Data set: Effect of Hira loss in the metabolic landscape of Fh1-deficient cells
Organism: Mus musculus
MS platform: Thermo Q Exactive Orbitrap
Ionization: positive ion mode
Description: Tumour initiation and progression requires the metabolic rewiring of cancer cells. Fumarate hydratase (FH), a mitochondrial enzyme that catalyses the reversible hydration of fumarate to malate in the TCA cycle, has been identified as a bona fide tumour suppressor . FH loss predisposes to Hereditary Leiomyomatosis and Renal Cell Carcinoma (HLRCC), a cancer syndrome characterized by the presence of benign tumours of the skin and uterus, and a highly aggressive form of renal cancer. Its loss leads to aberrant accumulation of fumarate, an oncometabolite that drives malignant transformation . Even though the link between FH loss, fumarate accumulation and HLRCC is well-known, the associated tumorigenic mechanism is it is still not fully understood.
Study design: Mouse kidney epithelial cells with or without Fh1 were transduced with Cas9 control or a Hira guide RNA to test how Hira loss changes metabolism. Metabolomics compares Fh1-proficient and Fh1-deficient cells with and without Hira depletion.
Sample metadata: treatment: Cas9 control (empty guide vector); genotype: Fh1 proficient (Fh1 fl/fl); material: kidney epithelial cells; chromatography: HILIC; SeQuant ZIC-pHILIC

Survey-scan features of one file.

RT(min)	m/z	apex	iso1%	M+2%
2.56	224.185	2.9e5	-	-
2.56	122.071	2.9e5	-	-
2.56	205.108	2.9e5	-	-
2.56	128.107	2.8e5	-	-
2.56	702.563	2.7e5	-	-
2.56	289.139	2.6e5	-	-
2.56	338.160	2.5e5	-	-
2.56	811.667	2.4e5	-	-
2.58	134.081	2.8e6	-	-
2.58	343.295	2.6e6	-	-
2.58	244.191	1.6e6	-	-
2.58	151.096	1.5e6	-	-
2.58	226.180	1.4e6	-	-
2.58	214.253	1.3e6	-	-
2.58	231.124	1.3e6	-	-
2.58	482.360	1.2e6	-	-
2.58	494.323	1.1e6	-	-
2.58	316.284	1.1e6	-	-
2.58	188.093	1.0e6	-	-
2.58	231.170	9.5e5	-	-
2.58	482.324	8.5e5	-	-
2.58	244.118	8.2e5	-	-
2.58	241.203	8.0e5	-	-
2.58	82.053	7.8e5	-	-
2.58	256.165	7.6e5	-	-
2.58	466.328	6.7e5	-	-
2.58	193.133	6.6e5	-	-
2.58	230.140	5.9e5	-	-
2.58	168.123	5.2e5	-	-
2.58	180.102	4.9e5	-	-
2.58	156.138	4.8e5	-	-
2.58	404.189	4.7e5	-	-
2.58	508.376	4.6e5	-	-
2.58	295.165	4.3e5	-	-
2.58	227.139	3.9e5	-	-
2.58	165.102	3.9e5	-	-
2.58	344.227	3.7e5	-	-
2.58	217.107	3.6e5	-	-
2.58	286.274	3.3e5	-	-
2.58	229.118	3.2e5	-	-
2.58	260.149	3.2e5	-	-
2.58	294.133	3.2e5	-	-
2.58	272.149	3.2e5	-	-
2.58	480.344	3.1e5	-	-
2.58	300.144	2.7e5	-	-
2.58	151.087	2.7e5	-	-
2.58	195.113	2.6e5	-	-
2.58	144.077	2.4e5	-	-
2.60	274.274	2.8e6	-	-
2.60	165.114	2.7e6	-	-
2.60	215.139	2.6e6	-	-
2.60	380.173	2.5e6	-	-
2.60	147.076	2.3e6	-	-
2.60	318.300	2.1e6	-	-
2.60	232.118	1.6e6	-	-
2.60	394.189	1.5e6	-	-
2.60	286.310	1.4e6	-	-
2.60	406.202	1.4e6	-	-
2.60	122.096	1.1e6	-	-
2.60	342.373	1.1e6	-	-
2.60	336.147	9.9e5	-	-
2.60	218.102	9.6e5	-	-
2.60	157.097	9.4e5	-	-
2.60	161.092	9.1e5	-	-
2.60	244.133	8.1e5	-	-
2.60	127.087	7.5e5	-	-
2.60	226.107	7.2e5	-	-
2.60	309.180	7.0e5	-	-
2.60	164.082	7.0e5	-	-
2.60	144.065	6.7e5	-	-
2.60	170.117	6.7e5	-	-
2.60	213.113	6.5e5	-	-
2.60	112.076	6.0e5	-	-
2.60	193.108	5.7e5	-	-
2.60	198.112	5.7e5	-	-
2.60	172.097	5.2e5	-	-
2.60	223.107	5.0e5	-	-
2.60	242.138	5.0e5	-	-
2.60	240.134	5.0e5	-	-
2.60	183.102	4.8e5	-	-
2.60	422.184	4.6e5	-	-
2.60	97.040	4.4e5	-	-
2.60	224.092	4.4e5	-	-
2.60	406.189	4.3e5	-	-
2.60	314.180	4.2e5	-	-
2.60	281.149	4.1e5	-	-
2.60	100.076	4.0e5	-	-
2.60	330.202	4.0e5	-	-
2.60	211.108	3.9e5	-	-
2.60	156.102	3.7e5	-	-
2.60	209.128	3.6e5	-	-
2.60	224.128	3.5e5	-	-
2.60	129.102	3.0e5	-	-
2.60	243.134	2.9e5	-	-
2.60	170.129	2.9e5	-	-
2.60	181.097	2.9e5	-	-
2.60	290.160	2.8e5	-	-
2.60	214.107	2.7e5	-	-
2.60	152.107	2.7e5	-	-
2.60	299.160	2.3e5	-	-
